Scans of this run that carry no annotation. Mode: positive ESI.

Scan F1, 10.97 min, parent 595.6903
142.9338,72
144.9337,74
166.9107,66
185.0411,84
205.0850,84
226.9456,97
227.1238,64
243.1282,70
277.2219,100
294.9365,72
326.9485,66
333.1616,66
334.1682,92
403.2448,75
415.3272,87
441.2913,67
456.3106,69
459.3186,77
462.4022,66
492.5441,97
499.3210,67
505.3585,77
506.5779,70
512.2861,85
514.0135,85
566.3882,80
592.4624,87
593.5767,87

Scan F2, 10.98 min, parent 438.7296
112.8548,55
158.9624,50
188.9913,55
202.9847,69
206.2402,50
212.2462,62
214.2518,55
215.2628,50
216.9265,70
221.1458,62
242.2815,99
300.9617,57
304.9695,100
306.8947,56
310.2593,54
315.1548,61
316.1462,55
329.1823,50
371.1562,94
372.1686,77
372.9575,56
373.2126,62
390.1644,51
435.3649,51
436.2202,52
436.3262,51
437.1725,82
438.7234,51

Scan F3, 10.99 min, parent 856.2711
158.9599,10
172.1142,13
226.9509,61
226.9796,12
241.1096,11
244.9398,11
252.8750,12
293.2269,13
311.2869,10
357.1530,11
361.2592,11
364.1691,11
371.1653,11
379.9040,10
421.3940,12
430.9234,11
438.4996,36
441.2932,100
442.2997,27
443.3013,14
455.3061,15
498.9039,11
557.8924,11
710.9139,11
719.8482,23
852.5673,13
853.5840,15
854.5917,14

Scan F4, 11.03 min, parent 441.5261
97.0971,4
113.1278,3
158.9627,3
187.2262,3
201.7766,5
214.2543,3
265.9573,3
269.0485,3
315.1566,4
316.1539,3
324.1955,4
371.1619,9
372.1749,4
376.9416,3
403.6688,4
435.3866,3
438.5035,100
438.8556,4
439.2280,3
439.2840,3
439.4143,2
439.5062,77

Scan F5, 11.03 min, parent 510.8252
142.9390,30
226.9504,10
232.1284,9
242.9300,10
254.2824,9
257.2788,8
258.2749,11
261.1739,8
282.3170,8
283.3273,9
285.3334,8
286.3099,14
306.9060,8
311.9197,9
318.7945,8
395.9475,8
427.1977,9
441.2982,34
442.3067,10
443.3474,9
450.3411,10
471.1095,9
507.2795,9
507.3226,15
507.8175,9
508.3308,16
508.5786,100
508.8113,9

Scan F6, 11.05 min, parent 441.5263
151.9777,3
159.0581,2
197.9767,2
214.2522,4
218.9271,2
238.9556,2
250.2968,3
273.9789,2
299.1681,2
315.1594,4
332.8896,2
333.1510,2
355.1413,2
371.1656,5
373.1773,2
389.1716,2
399.2043,2
399.2419,2
402.2151,2
412.2034,2
424.3487,2
425.1933,2
438.2324,3
438.3639,2
438.5046,100
439.1497,3
439.2390,4
439.5078,52

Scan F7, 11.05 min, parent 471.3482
117.0592,38
129.1385,41
129.9855,58
130.9558,30
158.9627,36
172.1153,100
175.0179,41
178.0187,30
197.9879,34
200.9548,31
225.0569,34
226.9442,30
236.0306,30
243.9730,29
265.9636,45
266.2234,45
268.0279,40
284.8463,34
287.1375,27
317.9641,34
337.1378,32
342.2543,30
349.2162,30
371.3348,37
374.2465,30
428.1563,35
428.2715,29
469.2982,50

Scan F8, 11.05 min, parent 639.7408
95.0864,62
186.1715,62
191.1668,41
204.1404,42
216.9211,53
221.1167,44
226.9518,56
262.1812,53
277.1460,43
283.2659,88
301.0948,40
311.2940,43
330.9280,40
342.8214,47
371.8909,41
375.2093,40
407.2742,49
411.2870,55
420.8868,49
432.9242,40
483.7430,47
500.8742,48
503.3175,50
591.2917,44
636.4086,48
637.3646,50
637.4460,100
637.5353,41

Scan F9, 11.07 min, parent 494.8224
99.0336,4
158.9651,19
172.1168,4
192.8785,6
226.9512,47
240.2565,5
270.3141,8
271.3306,4
291.0100,4
294.9436,5
330.4073,4
359.1449,4
362.9228,13
424.2086,4
430.9180,10
451.3246,5
453.8005,4
455.1359,6
455.3128,100
456.3176,23
457.3235,6
475.2819,4
489.8127,6
491.5291,16
491.5732,6
492.2988,6
492.5340,24
493.3079,9

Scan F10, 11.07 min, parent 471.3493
116.0514,37
122.0951,23
132.9851,28
155.1429,23
172.1135,100
174.1220,34
177.1170,23
201.0177,23
233.9260,28
255.0844,22
256.1882,24
265.9615,71
270.9801,44
303.0721,26
314.1544,23
337.1436,31
340.1811,24
346.2847,24
371.1655,23
395.1723,26
403.1526,23
404.1639,25
407.2218,24
427.3056,25
468.3073,25
469.3013,39
469.3344,49
469.3846,44

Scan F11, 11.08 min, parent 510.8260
116.0566,9
119.0889,8
142.9335,20
193.9880,9
226.9532,8
249.1457,9
254.2821,20
259.2799,9
272.2575,10
282.3188,10
284.3122,9
287.1404,8
345.1048,10
373.1728,11
433.2630,12
441.3012,31
442.2986,12
443.2108,9
469.3756,11
470.3232,8
471.1071,24
473.1022,10
474.1462,9
492.5573,15
507.3237,10
508.3406,26
508.5809,100
509.2957,10

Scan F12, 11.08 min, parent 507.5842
129.9943,40
142.9359,40
240.2712,52
254.2824,76
256.2614,42
257.2991,50
272.1637,43
284.2988,45
314.6729,58
321.2001,45
371.1680,69
437.0687,42
437.2364,55
437.3017,47
438.2484,51
441.2935,100
442.3035,60
446.4015,58
470.0871,41
476.2930,42
492.5615,46
499.4407,43
504.2809,48
504.3211,43
505.3291,62
505.3976,55
505.4310,77
505.5423,71

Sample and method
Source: Cyanobacteria
Acquired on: maXis
Preparation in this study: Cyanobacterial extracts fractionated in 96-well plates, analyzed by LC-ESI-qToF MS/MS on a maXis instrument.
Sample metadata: method: LC-ESI-qToF MS/MS, maXis
Data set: Cyanobacteria
Repository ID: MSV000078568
